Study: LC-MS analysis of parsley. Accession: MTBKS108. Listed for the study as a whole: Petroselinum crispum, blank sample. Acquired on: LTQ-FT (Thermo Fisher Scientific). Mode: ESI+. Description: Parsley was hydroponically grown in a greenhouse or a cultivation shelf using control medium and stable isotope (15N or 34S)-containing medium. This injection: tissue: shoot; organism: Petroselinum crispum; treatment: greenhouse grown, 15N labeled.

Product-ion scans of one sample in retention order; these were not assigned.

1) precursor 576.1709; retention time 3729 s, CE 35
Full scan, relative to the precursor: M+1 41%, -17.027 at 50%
m/e	203.197	320.115	321.015	358.367	375.319	394.342	395.218	541.333	557.218	558.329
intensity	54	13	19	8	8	27	100	9	14	20

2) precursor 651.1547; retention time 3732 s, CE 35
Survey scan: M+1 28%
m/e	271.061	433.015	475.054	519.189	565.056	633.152
intensity	100	5	3	63	5	3

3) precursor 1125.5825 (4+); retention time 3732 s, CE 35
m/e	657.005	714.020	714.888	1024.173	1379.116	1380.011	1427.756	1534.517	1535.734	1592.406
intensity	15	23	5	15	5	7	3	3	100	4

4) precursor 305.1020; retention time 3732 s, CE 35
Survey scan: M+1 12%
m/e	202.990
intensity	100

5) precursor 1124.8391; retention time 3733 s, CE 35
m/e	599.301	648.687	656.433	657.337	712.880	713.710	714.564	1023.319	1024.043	1024.934
intensity	19	16	42	18	27	100	15	67	37	15

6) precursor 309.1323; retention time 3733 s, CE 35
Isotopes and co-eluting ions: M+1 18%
m/e	199.079	203.044	213.021	217.061	227.160	229.011	245.167	262.982	273.190	291.222
intensity	7	35	100	9	5	5	5	8	4	13

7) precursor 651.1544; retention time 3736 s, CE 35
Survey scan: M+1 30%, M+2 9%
m/e	271.048	403.110	433.006	475.201	519.110	565.129	633.047
intensity	100	2	5	4	55	6	2

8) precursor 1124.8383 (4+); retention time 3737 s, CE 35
m/e	656.120	656.785	657.395	713.445	714.238	1023.614	1379.180	1534.201	1535.040	1535.963
intensity	9	11	9	29	9	18	10	42	100	20

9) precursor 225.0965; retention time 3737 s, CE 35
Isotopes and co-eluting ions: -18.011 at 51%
m/e	147.058	165.102	179.031	182.984	183.952	189.199	197.105	206.994	208.107	209.045
intensity	9	14	22	14	19	10	16	100	7	29

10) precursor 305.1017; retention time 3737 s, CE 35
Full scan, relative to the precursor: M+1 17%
m/e	202.975
intensity	100

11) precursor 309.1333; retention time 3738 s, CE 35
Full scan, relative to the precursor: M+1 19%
m/e	119.064	199.195	203.182	213.037	217.093	229.201	245.111	263.015	273.145	291.127
intensity	4	6	31	100	6	7	4	8	5	13

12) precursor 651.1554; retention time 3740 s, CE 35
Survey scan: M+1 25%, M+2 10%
m/e	271.056	433.000	475.204	519.089	565.100
intensity	100	5	3	62	6
